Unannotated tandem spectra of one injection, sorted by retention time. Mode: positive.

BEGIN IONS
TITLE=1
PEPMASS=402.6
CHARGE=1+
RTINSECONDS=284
86.2 23
239.4 23
289.4 15
303.4 27
307.4 26
321.4 55
321.5 25
335.4 19
339.4 42
349.4 39
349.5 49
367.5 100
367.5 65
385.5 44
385.5 24
402.6 46
402.6 65
402.6 52
END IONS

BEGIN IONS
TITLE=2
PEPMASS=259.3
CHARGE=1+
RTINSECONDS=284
80.1 8
114.2 10
142.2 100
170.2 18
199.3 4
227.3 3
241.3 1
241.3 1
259.3 4
259.4 2
259.4 4
END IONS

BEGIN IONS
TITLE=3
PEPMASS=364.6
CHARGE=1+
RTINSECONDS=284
124.2 3
173.5 2
305.4 2
315.4 2
319.4 2
332.5 22
333.4 7
333.5 4
333.5 4
347.5 6
347.5 5
364.5 9
364.5 19
364.6 100
364.6 2
364.6 2
END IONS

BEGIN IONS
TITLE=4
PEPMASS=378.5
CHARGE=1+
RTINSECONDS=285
112.2 5
152.3 3
232.3 11
250.3 16
280.5 100
281.5 16
319.4 3
333.5 3
337.5 3
347.5 6
361.4 3
361.5 9
361.5 4
378.5 4
378.5 35
378.6 37
378.6 79
END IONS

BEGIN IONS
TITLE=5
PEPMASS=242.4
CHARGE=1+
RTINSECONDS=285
67.1 2
80.1 8
81.2 2
88.1 9
93.2 4
95.2 17
108.2 3
122.2 100
123.2 3
126.2 4
140.2 2
150.2 12
168.3 5
182.3 79
210.3 4
242.4 52
END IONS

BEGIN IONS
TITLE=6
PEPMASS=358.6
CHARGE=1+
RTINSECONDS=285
87.1 32
89.1 68
103.1 100
131.2 13
133.2 48
147.2 14
175.3 10
177.3 11
207.3 7
235.4 8
295.4 7
295.5 9
323.4 11
341.5 8
341.5 50
358.5 10
358.6 25
358.7 6
END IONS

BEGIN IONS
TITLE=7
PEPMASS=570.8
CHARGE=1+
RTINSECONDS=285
83.1 14
88.2 4
100.2 3
110.2 4
112.2 8
124.2 15
125.2 3
125.2 3
128.2 6
146.9 4
156.3 13
170.2 4
173.5 3
174.3 100
175.3 12
535.7 5
570.8 3
570.8 9
END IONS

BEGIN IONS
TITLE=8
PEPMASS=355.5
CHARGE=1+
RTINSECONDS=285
87.1 31
89.1 65
103.1 100
128.2 15
131.2 18
133.2 51
147.2 12
175.3 11
177.3 14
207.3 10
277.4 12
295.4 8
295.5 9
305.4 15
323.4 29
340.5 12
341.5 19
341.5 82
END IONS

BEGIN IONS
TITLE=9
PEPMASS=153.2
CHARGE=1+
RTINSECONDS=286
55.1 8
67.1 32
69.1 4
73.0 16
73.1 5
79.1 20
81.2 6
85.1 14
91.0 13
95.1 31
109.2 6
114.1 14
114.2 100
123.2 23
127.2 4
132.1 6
137.2 7
141.2 5
END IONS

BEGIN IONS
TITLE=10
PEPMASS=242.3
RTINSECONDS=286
80.1 8
88.1 9
93.2 4
95.2 17
105.2 2
108.2 3
122.2 100
123.2 3
126.2 4
150.2 13
168.3 5
182.3 82
210.3 3
242.4 3
242.4 52
242.4 2
END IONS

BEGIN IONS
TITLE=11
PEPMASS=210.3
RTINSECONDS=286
59.1 15
81.1 6
91.1 4
124.2 5
150.2 4
150.3 5
164.3 5
164.3 5
173.5 4
178.2 2
178.3 7
192.3 4
192.3 12
196.3 6
210.3 5
210.3 13
210.4 100
210.4 9
END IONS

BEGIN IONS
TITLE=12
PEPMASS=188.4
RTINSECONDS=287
57.1 13
58.1 7
86.2 23
100.2 21
107.2 5
125.2 4
132.2 11
142.3 29
145.2 4
153.2 13
156.2 2
160.2 5
171.3 5
174.2 2
188.3 9
188.3 10
188.3 47
188.4 100
END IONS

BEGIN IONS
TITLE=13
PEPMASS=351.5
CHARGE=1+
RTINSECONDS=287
150.2 12
173.5 11
246.4 8
273.4 7
274.4 14
291.4 10
292.4 8
302.4 16
319.4 45
320.4 12
333.5 21
334.5 23
351.5 9
351.5 100
351.5 68
351.6 16
END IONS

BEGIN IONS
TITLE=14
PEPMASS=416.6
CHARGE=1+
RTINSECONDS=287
89.1 20
239.4 74
303.4 19
317.4 23
321.4 30
335.4 47
353.5 34
363.5 52
363.5 29
367.5 22
381.5 14
381.5 100
381.5 30
399.5 49
416.6 22
416.6 26
416.6 56
416.7 14
END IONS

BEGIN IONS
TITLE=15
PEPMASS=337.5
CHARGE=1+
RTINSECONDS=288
139.2 16
234.3 29
262.4 44
276.4 30
279.4 45
280.4 34
289.4 39
290.4 41
294.4 38
294.5 26
304.4 31
307.4 90
308.4 30
321.5 74
322.4 24
322.4 100
322.5 31
END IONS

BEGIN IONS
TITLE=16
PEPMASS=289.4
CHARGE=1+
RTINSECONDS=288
98.2 1
99.1 1
171.3 1
214.3 4
215.3 2
229.4 16
242.3 4
257.4 100
258.4 3
271.4 10
272.4 1
289.4 9
289.4 31
289.5 2
END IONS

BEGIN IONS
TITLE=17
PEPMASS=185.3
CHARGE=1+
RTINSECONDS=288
55.1 11
57.1 13
67.1 10
69.1 96
69.1 19
79.1 13
81.2 8
85.0 9
95.1 10
97.2 14
107.2 10
111.2 8
113.2 9
125.2 100
125.2 9
139.2 8
143.2 11
185.3 64
END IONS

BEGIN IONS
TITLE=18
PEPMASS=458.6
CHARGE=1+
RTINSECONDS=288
173.5 24
359.5 21
363.5 21
377.5 41
387.5 21
387.5 19
391.5 23
395.5 22
405.5 43
405.6 36
423.5 20
423.5 100
423.6 27
424.5 27
441.6 56
458.6 25
458.6 40
458.7 12
END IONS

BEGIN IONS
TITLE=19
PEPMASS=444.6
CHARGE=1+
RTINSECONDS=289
129.2 22
173.5 27
345.4 23
349.4 27
363.5 45
363.5 26
373.5 24
377.5 18
381.5 36
391.5 51
391.5 49
409.5 100
409.6 72
427.5 56
427.6 34
444.6 34
444.6 38
444.7 17
END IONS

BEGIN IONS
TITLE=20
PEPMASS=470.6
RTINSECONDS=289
198.3 22
221.3 28
375.5 27
389.5 33
389.5 22
403.5 24
407.5 28
417.5 43
417.6 39
435.5 15
435.6 100
435.6 40
436.6 28
453.6 64
453.6 23
454.6 31
470.6 33
470.7 54
END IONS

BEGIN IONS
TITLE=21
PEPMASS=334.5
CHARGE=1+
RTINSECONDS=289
173.5 2
176.3 6
275.4 2
275.4 2
290.5 2
294.4 1
299.4 1
303.4 2
303.4 4
316.4 3
317.4 3
317.5 3
334.5 4
334.5 2
334.5 14
334.5 100
334.6 4
END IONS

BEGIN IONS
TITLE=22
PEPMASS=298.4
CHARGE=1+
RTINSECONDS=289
59.1 22
103.1 17
103.2 16
117.2 100
131.2 2
161.2 5
223.3 11
235.4 5
266.4 3
280.4 5
280.5 3
281.4 3
281.4 6
298.4 7
298.4 4
298.5 13
298.5 7
298.5 25
END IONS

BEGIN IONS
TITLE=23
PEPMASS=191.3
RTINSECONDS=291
91.1 2
105.2 2
106.1 6
119.2 1
145.2 2
147.2 100
149.2 1
150.1 1
150.3 2
163.2 1
173.3 55
173.5 3
173.5 1
191.3 79
191.3 48
191.3 2
191.3 5
191.4 3
END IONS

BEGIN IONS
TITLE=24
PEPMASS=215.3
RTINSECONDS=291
55.1 34
65.1 31
67.1 29
81.2 33
85.1 55
85.1 34
91.1 36
93.2 39
95.1 35
95.2 32
109.2 38
119.2 42
127.2 48
137.2 74
137.2 40
155.2 67
169.3 29
215.3 100
END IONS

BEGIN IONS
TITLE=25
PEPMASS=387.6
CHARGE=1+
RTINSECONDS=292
129.2 3
137.2 4
161.3 2
244.3 3
285.4 37
286.4 4
307.4 2
312.5 2
313.5 3
335.4 1
335.4 3
353.4 1
353.5 4
371.5 2
372.6 11
373.6 2
387.5 3
387.6 100
END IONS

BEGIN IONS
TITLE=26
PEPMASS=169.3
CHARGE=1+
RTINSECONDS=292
55.1 13
67.1 14
69.1 37
79.1 10
81.2 38
83.1 9
85.1 13
95.1 15
95.2 48
99.2 18
109.2 73
111.2 80
123.2 76
127.2 53
141.2 100
151.2 23
169.2 19
169.3 88
END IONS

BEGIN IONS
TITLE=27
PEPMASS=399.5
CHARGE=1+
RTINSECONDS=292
111.2 2
129.2 2
297.4 3
301.4 2
305.4 2
319.4 3
323.4 3
337.5 3
347.5 3
364.5 2
365.4 2
365.5 8
367.5 12
382.5 3
383.5 4
399.5 100
399.6 5
399.6 3
END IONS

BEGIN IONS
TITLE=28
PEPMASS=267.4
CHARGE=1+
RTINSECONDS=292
60.1 27
70.1 3
120.2 90
121.2 5
162.3 6
163.2 4
163.3 8
173.5 5
180.3 100
207.3 25
221.3 4
235.3 9
249.4 6
250.4 5
267.4 4
267.4 25
267.4 16
END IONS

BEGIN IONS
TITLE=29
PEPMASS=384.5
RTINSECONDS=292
169.2 71
173.5 43
303.4 58
306.4 30
321.5 33
331.4 52
349.4 36
349.5 100
366.5 50
366.5 37
367.5 33
367.5 77
368.5 43
384.5 61
384.5 63
384.6 95
384.6 70
END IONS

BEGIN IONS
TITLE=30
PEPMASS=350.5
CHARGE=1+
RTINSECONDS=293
138.2 3
273.4 4
274.4 3
277.4 4
287.4 3
291.4 7
301.4 4
309.5 3
319.4 14
332.5 7
333.4 5
333.5 10
350.5 7
350.5 29
350.5 100
350.6 18
END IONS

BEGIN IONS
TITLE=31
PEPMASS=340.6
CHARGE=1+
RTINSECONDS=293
69.1 4
96.2 18
113.2 9
114.2 22
115.2 1
173.5 1
209.4 52
210.4 4
226.4 7
227.4 24
228.4 2
228.4 2
322.6 85
323.6 12
340.5 2
340.6 100
END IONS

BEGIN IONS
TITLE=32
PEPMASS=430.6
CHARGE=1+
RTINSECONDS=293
173.5 23
289.4 20
317.4 22
331.4 23
335.4 22
349.5 49
359.5 24
363.5 22
367.5 22
367.5 24
377.5 22
377.5 53
395.5 37
395.5 100
413.6 53
430.6 37
430.6 39
430.7 19
END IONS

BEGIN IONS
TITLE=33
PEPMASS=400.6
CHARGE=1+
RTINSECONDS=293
259.4 15
273.4 17
287.4 18
305.4 23
319.4 10
319.4 39
337.4 15
337.5 29
347.5 42
347.5 17
365.4 26
365.5 72
365.5 16
369.5 20
383.5 51
384.5 17
400.5 100
400.6 43
END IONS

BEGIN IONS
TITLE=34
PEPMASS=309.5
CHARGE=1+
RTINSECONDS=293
59.1 5
84.1 32
116.2 3
120.2 100
131.2 6
144.2 16
166.3 65
186.3 8
232.3 5
246.4 7
277.4 6
291.4 4
292.4 13
309.5 25
309.5 14
309.5 5
END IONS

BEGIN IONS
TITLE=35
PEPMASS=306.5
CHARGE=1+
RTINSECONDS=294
96.2 12
177.3 3
205.3 4
214.3 3
228.4 9
256.4 11
260.4 6
262.5 4
274.4 3
274.4 21
275.4 7
288.4 15
289.4 7
306.4 9
306.5 100
306.5 37
END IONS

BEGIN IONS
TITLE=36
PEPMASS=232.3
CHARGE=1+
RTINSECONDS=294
55.1 8
55.1 15
83.1 12
85.1 100
87.1 8
93.2 7
99.1 59
109.2 11
115.2 35
137.2 47
155.2 55
158.3 8
165.2 27
183.2 83
201.3 38
215.3 19
232.4 18
232.4 64
END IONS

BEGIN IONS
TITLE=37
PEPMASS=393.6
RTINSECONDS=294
149.2 5
173.5 8
216.3 12
274.4 7
300.4 10
316.4 7
333.5 9
361.5 7
361.5 16
375.5 11
375.5 20
376.5 14
377.5 8
393.5 19
393.6 100
393.6 69
393.6 23
END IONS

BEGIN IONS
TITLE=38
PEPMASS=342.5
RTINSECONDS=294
96.2 11
114.2 12
127.2 3
209.4 13
210.4 18
211.4 17
228.4 8
229.4 9
271.5 14
307.4 11
322.6 6
324.6 80
325.5 9
342.5 14
342.5 15
342.6 9
342.6 100
END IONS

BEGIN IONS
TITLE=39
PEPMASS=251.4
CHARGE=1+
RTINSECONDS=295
59.1 7
99.1 1
109.2 2
149.2 4
177.3 41
191.3 2
191.3 23
205.3 2
219.3 4
233.3 2
233.4 2
234.3 3
251.3 2
251.3 3
251.4 2
251.4 100
251.4 5
251.4 3
END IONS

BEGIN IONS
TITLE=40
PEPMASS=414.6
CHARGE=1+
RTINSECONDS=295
173.5 20
239.4 23
267.4 23
289.4 24
303.4 22
317.4 24
321.4 28
331.4 11
335.4 47
349.4 20
353.5 49
363.5 55
363.5 39
367.5 25
381.5 19
381.5 100
381.5 41
399.5 56
END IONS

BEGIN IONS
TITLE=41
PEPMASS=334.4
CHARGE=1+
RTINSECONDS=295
116.2 14
126.2 4
150.2 3
168.2 8
178.2 4
186.3 18
196.3 3
210.3 8
228.3 11
256.3 4
266.3 7
284.4 3
293.4 3
316.4 4
334.5 4
334.5 20
334.5 100
334.6 5
END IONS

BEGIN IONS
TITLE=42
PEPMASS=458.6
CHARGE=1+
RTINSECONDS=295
289.4 21
345.4 25
359.5 28
363.5 36
377.5 63
391.5 32
395.5 38
405.5 72
405.6 45
409.5 27
423.5 23
423.5 100
423.6 58
424.6 27
441.6 67
441.6 26
458.6 52
458.7 25
END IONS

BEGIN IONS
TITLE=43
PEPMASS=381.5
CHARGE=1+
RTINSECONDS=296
95.2 5
105.2 23
109.2 7
118.2 4
119.2 15
145.2 4
164.2 6
196.3 5
201.4 5
211.4 5
229.4 14
246.4 19
349.5 4
381.5 11
381.6 9
381.6 100
END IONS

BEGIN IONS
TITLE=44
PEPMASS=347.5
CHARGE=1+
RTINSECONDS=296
213.3 1
214.3 3
227.3 1
241.3 17
242.3 7
255.4 4
283.4 5
287.4 5
315.4 100
316.5 15
347.5 2
347.5 41
347.5 3
END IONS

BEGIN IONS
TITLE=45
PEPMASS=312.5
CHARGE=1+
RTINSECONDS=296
74.1 8
85.1 8
127.2 5
147.2 8
165.3 10
175.2 20
192.3 8
206.3 8
207.3 23
234.3 11
238.3 9
262.4 12
266.4 35
280.4 13
294.4 10
312.5 100
312.5 30
312.5 19
END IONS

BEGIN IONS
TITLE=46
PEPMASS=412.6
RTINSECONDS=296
103.1 19
313.4 27
331.4 50
349.5 45
359.5 52
359.5 23
377.5 25
377.5 100
377.5 35
378.5 28
394.5 27
394.5 31
394.6 22
395.5 90
396.5 35
412.6 84
412.6 85
412.6 35
END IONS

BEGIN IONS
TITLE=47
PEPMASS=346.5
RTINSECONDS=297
86.2 3
173.5 1
214.3 2
241.3 16
242.3 6
255.4 4
265.4 1
273.4 2
283.4 5
287.4 5
311.4 2
315.4 100
329.5 1
346.5 3
346.5 12
346.6 2
END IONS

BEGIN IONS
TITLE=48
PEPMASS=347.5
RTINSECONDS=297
173.5 1
213.3 1
214.3 2
241.3 16
242.3 6
255.4 4
273.4 3
283.4 4
287.4 5
315.4 100
316.5 12
347.5 3
347.5 43
347.5 5
END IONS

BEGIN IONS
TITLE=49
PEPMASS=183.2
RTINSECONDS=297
55.1 12
57.0 16
67.1 17
81.2 13
85.1 21
95.1 19
95.2 18
99.1 21
109.2 17
114.1 100
119.1 12
123.2 16
123.2 51
132.1 13
137.2 17
142.1 17
165.3 28
183.3 26
END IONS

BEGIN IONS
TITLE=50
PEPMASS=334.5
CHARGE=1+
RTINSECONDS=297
116.2 11
126.2 4
168.2 7
173.5 4
178.2 3
186.3 13
210.3 4
228.3 8
229.3 12
266.3 5
271.4 4
293.4 5
303.4 55
317.5 4
334.5 6
334.5 28
334.5 100
334.6 8
END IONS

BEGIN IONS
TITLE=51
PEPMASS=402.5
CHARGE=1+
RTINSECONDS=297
173.5 40
176.3 27
245.3 25
291.4 25
309.4 38
319.4 13
323.4 18
323.4 44
337.4 28
341.5 47
351.5 61
351.5 27
369.5 100
369.5 26
373.5 26
373.5 24
387.5 36
387.5 38
END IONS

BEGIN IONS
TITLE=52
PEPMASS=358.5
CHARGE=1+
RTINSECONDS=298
231.3 15
242.3 12
263.4 14
277.4 19
281.4 13
295.4 25
305.4 21
305.4 12
309.4 13
323.4 41
323.5 21
341.5 28
358.5 16
358.5 22
358.5 14
358.6 100
358.6 47
358.6 18
END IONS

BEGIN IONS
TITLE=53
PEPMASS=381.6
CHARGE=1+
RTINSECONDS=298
95.2 5
105.2 22
109.2 6
118.2 4
119.2 12
145.2 3
164.2 4
196.3 4
201.4 5
211.4 4
229.4 12
246.4 18
349.5 3
381.5 10
381.6 7
381.6 100
END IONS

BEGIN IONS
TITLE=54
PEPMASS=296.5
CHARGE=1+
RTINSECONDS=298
87.1 30
89.1 33
103.1 70
131.2 23
133.2 13
147.2 10
175.3 12
177.3 10
191.3 9
204.3 9
238.2 11
251.4 15
264.4 26
279.4 30
296.4 30
296.5 14
296.5 100
296.5 31
END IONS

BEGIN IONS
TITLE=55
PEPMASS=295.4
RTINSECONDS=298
87.1 14
89.1 14
103.1 32
165.2 22
165.3 11
169.2 5
232.3 13
263.4 20
263.4 18
264.4 32
277.4 16
277.4 11
278.4 11
278.4 14
279.4 11
295.4 50
295.5 100
295.5 19
END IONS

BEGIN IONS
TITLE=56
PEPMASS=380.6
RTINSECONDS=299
105.2 88
109.2 28
118.2 18
119.2 48
145.2 18
164.2 17
196.3 17
201.4 17
229.4 51
246.4 78
349.5 16
363.5 26
380.5 27
380.5 49
380.6 100
380.6 18
END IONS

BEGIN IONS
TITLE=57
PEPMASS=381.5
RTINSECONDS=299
95.2 4
105.2 18
109.2 6
118.2 3
119.2 11
145.2 3
201.4 5
211.4 4
229.4 11
246.4 17
349.5 2
363.5 2
364.5 2
381.5 7
381.6 8
381.6 100
END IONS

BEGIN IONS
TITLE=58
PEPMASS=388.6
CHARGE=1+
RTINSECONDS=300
87.1 4
89.1 100
90.2 3
112.2 2
130.2 2
133.2 73
134.2 3
177.3 23
221.4 4
239.4 2
283.5 4
327.5 5
371.6 60
372.6 11
388.6 4
388.6 2
END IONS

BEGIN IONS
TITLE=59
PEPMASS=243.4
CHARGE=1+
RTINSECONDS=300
70.1 68
81.2 1
86.2 28
95.2 1
122.2 2
123.2 3
130.2 100
146.3 2
147.3 1
183.3 2
243.4 2
243.4 3
243.4 17
END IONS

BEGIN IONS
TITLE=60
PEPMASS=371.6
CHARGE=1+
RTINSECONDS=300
87.1 6
89.1 100
111.2 8
129.2 8
130.2 12
133.2 63
177.3 16
291.4 9
319.4 9
337.4 9
337.5 14
354.5 6
355.5 11
371.5 8
371.6 8
371.6 11
END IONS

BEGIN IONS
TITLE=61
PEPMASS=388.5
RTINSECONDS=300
87.1 4
89.1 100
112.2 2
130.2 2
131.2 2
133.2 70
173.5 2
177.3 23
221.4 4
239.4 2
283.5 5
327.5 5
371.6 70
372.6 3
388.6 3
388.6 4
END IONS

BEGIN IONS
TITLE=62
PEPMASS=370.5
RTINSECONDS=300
89.1 100
133.2 65
169.2 11
173.5 14
177.3 17
252.4 16
289.4 17
307.4 19
317.5 14
320.4 15
335.4 34
335.5 23
352.5 19
353.5 30
370.5 29
370.6 36
370.6 24
END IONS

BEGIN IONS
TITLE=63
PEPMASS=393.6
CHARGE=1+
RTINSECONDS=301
127.2 2
149.2 2
316.4 5
330.5 4
333.5 6
334.5 4
352.5 4
361.5 4
361.5 9
362.5 3
375.5 4
375.5 12
376.5 8
376.6 4
393.5 8
393.6 51
393.6 100
393.6 6
END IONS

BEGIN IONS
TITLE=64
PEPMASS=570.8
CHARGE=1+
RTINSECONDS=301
83.1 8
88.2 5
111.2 4
118.2 4
124.2 31
153.2 4
156.3 8
173.5 7
173.5 12
174.3 100
175.3 10
188.3 11
243.4 4
489.6 4
535.7 5
535.7 5
570.8 11
570.8 21
END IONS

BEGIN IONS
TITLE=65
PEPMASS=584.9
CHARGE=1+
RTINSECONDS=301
83.1 21
124.2 100
125.2 8
126.2 5
130.2 6
156.3 10
173.5 18
173.5 10
184.3 7
188.3 77
189.3 7
243.4 6
532.7 6
549.7 5
549.7 15
550.7 8
584.8 21
584.9 10
END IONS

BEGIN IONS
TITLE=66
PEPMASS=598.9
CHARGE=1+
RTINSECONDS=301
110.2 5
111.2 4
124.2 12
125.2 12
128.2 7
142.2 27
170.2 27
173.5 5
184.3 100
185.3 11
202.3 4
216.3 9
243.4 4
527.7 4
545.7 3
581.8 4
581.8 3
598.8 7
END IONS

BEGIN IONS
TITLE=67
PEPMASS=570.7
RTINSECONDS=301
83.1 12
88.2 5
124.2 38
126.2 7
128.2 7
142.2 5
156.3 11
170.3 5
173.5 30
174.3 100
175.3 6
188.3 17
517.6 5
517.7 6
518.7 4
535.7 8
554.7 5
570.8 26
END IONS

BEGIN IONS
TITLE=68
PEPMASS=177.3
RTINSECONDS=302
91.1 21
93.2 18
95.1 7
105.2 9
107.2 16
117.2 18
131.2 15
135.2 22
149.2 12
149.2 14
159.2 9
162.2 13
177.2 12
177.3 44
177.3 100
177.3 7
177.3 26
177.3 7
END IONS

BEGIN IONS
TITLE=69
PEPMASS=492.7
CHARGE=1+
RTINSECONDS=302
173.5 68
415.6 13
429.6 14
433.6 17
439.6 16
443.6 18
447.6 13
451.6 12
460.6 17
461.6 28
474.7 36
474.7 14
475.6 23
475.6 55
476.6 16
492.7 100
492.7 75
492.7 37
END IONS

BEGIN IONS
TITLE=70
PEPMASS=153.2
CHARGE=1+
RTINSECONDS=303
55.1 17
55.1 11
67.1 25
71.1 9
79.1 38
83.1 8
83.2 16
85.1 1
91.1 17
93.2 99
95.1 55
107.2 67
109.2 9
111.2 21
117.2 10
125.2 11
135.2 100
153.2 70
END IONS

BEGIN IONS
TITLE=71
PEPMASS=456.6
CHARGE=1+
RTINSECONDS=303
173.5 36
357.5 38
375.5 31
375.5 46
385.5 28
393.5 30
403.5 38
403.5 81
421.5 68
421.6 100
422.5 26
422.6 35
439.6 51
439.6 51
440.5 25
440.6 29
456.6 75
456.7 41
END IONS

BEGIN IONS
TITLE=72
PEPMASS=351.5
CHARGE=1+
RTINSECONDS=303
180.3 11
182.3 10
273.4 10
274.4 12
277.4 13
291.4 14
292.4 10
301.4 16
319.4 30
320.4 10
333.5 22
334.5 25
351.5 11
351.5 100
351.5 71
351.6 18
END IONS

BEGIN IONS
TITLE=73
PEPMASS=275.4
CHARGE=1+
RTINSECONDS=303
69.1 7
84.1 29
86.2 100
115.2 1
130.2 11
146.3 68
173.5 3
184.3 6
198.3 7
212.3 6
257.4 5
258.4 13
275.4 5
275.4 15
275.4 10
275.4 7
275.5 3
END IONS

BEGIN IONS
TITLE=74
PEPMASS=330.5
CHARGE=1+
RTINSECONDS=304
70.1 10
72.2 7
97.1 2
99.1 4
182.3 20
207.3 6
228.3 7
243.4 9
249.4 6
256.4 6
277.4 7
295.4 12
295.4 7
312.4 19
313.4 8
330.5 100
330.5 47
330.5 51
END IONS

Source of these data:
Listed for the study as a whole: Synechococcus, environmental samples
Acquired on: Orbitrap ID-X
Method: Orbitrap ID-X, positive mode, MS2
Extract: PPL solid-phase extraction
Study: DOM Interlab-LCMS 2021 - lab13
Tags: DOM, Interlab study
